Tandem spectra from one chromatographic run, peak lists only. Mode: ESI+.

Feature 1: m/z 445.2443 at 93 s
191.855 9
202.141 9
213.083 9
214.174 9
215.008 9
218.092 9
227.102 9
230.115 54
231.114 23
231.135 10
244.128 100
245.131 20
335.694 11
445.248 14

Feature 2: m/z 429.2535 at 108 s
147.077 21
183.004 13
200.102 11
226.122 13
227.102 13
244.128 100
245.127 14
247.100 11
286.189 14
314.168 12
328.168 11
333.159 13
422.187 11
427.256 14

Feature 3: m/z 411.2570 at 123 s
93.040 7
99.058 7
171.144 12
199.146 16
213.122 100
214.127 13
244.129 11
249.086 7
294.164 7
312.057 9
358.154 7
359.835 8
369.726 7
396.141 8

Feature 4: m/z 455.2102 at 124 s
93.042 12
142.070 12
187.100 13
215.139 100
224.066 16
230.102 12
241.088 12
257.158 14
266.085 12
281.114 12
323.243 15
334.132 14
401.216 15
404.141 13

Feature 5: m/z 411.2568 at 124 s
112.082 14
133.073 15
138.141 18
147.072 14
171.146 15
211.138 14
213.122 100
214.123 25
224.090 13
244.125 14
280.161 13
291.112 17
305.021 20
377.136 15

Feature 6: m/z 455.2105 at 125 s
147.077 6
195.079 5
197.134 5
215.138 100
217.115 10
241.078 9
244.145 6
245.110 11
292.126 5
310.257 5
343.202 5
368.679 6
379.864 5
389.020 6

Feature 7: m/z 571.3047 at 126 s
103.057 13
213.086 17
215.138 22
230.114 100
231.118 44
243.130 19
245.142 12
259.091 12
329.176 37
339.157 12
433.061 14
455.227 12
483.219 13
564.499 13

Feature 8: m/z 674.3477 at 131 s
136.072 14
147.074 19
215.136 15
233.124 12
244.126 100
244.307 13
245.132 21
268.166 29
504.240 45
505.247 25
506.241 17
578.664 14
616.291 14
674.354 24

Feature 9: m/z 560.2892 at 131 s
140.070 8
203.103 16
211.149 6
215.139 7
217.117 100
218.122 18
219.124 7
231.097 36
330.204 14
331.204 12
344.178 16
441.232 10
461.072 6
542.272 9

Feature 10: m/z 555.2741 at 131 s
183.117 16
184.103 10
196.060 18
212.104 47
217.116 15
231.101 14
288.191 10
310.137 15
327.166 100
328.170 16
329.181 10
469.239 10
495.166 11
553.276 11

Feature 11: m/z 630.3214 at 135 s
129.097 10
147.076 9
217.128 9
222.121 11
226.116 10
244.128 63
245.132 15
265.093 10
369.199 11
384.187 12
392.212 12
400.109 9
542.244 11
630.321 100

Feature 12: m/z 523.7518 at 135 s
110.073 41
209.097 27
217.117 100
227.108 26
315.177 38
329.152 25
344.190 24
385.166 25
415.686 26
470.658 25
478.261 29
489.245 25
499.188 27
523.751 35

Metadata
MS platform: maXis
Run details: blank injection
Dataset: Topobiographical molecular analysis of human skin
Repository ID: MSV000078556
